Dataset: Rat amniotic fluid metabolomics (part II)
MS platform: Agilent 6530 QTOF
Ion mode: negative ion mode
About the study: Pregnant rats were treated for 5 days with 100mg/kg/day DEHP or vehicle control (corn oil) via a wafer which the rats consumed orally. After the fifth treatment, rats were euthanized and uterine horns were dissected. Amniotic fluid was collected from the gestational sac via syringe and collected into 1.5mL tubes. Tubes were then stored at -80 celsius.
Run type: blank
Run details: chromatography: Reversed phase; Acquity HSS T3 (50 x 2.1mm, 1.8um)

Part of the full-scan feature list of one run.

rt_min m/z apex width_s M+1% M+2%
13.94 204.947 2.3e3 19 - -
13.95 539.250 2.7e3 5 33 -
13.95 173.118 1.5e3 8 - -
13.97 183.102 3.1e3 7 15 -
13.97 265.851 1.5e3 76 - -
14.00 246.905 4.5e3 36 - -
14.00 190.928 1.8e3 44 - -
14.02 431.228 1.7e3 6 38 -
14.02 225.076 2.2e3 3 - -
14.03 609.253 3.5e3 5 38 -
14.06 221.117 1.5e3 5 - -
14.07 225.109 1.6e3 7 - -
14.07 177.128 1.5e3 5 - -
14.08 349.096 3.8e3 5 19 40
14.11 171.082 2.7e3 4 - -
14.11 283.058 1.7e3 5 - -
14.18 213.113 2.9e3 5 - -
14.21 397.062 2.1e3 8 34 -
14.22 228.160 2.5e3 5 - -
14.22 507.209 2.3e3 6 - -
14.22 253.108 4.8e3 5 17 -
14.26 225.112 2.2e3 7 - -
14.27 600.285 3.0e3 10 34 -
14.27 527.285 1.7e3 3 25 -
14.28 309.127 1.9e3 4 - -
14.30 411.185 3.3e3 15 - -
14.30 331.119 2.3e3 6 18 -
14.30 523.219 1.5e3 9 34 -
14.31 263.128 6.9e3 5 20 -
14.32 173.118 1.8e3 6 - -
14.32 433.207 2.4e3 6 27 -
14.34 481.244 2.8e3 5 30 -
14.35 541.265 7.3e3 5 35 -
14.41 207.932 1.5e3 36 - -
14.42 248.960 2.0e3 109 - -
14.42 479.228 1.8e3 6 - -
14.42 525.269 1.8e3 5 30 -
14.45 347.185 2.2e3 5 - -
14.47 607.236 3.3e3 5 - -
14.49 387.185 5.7e3 15 27 14
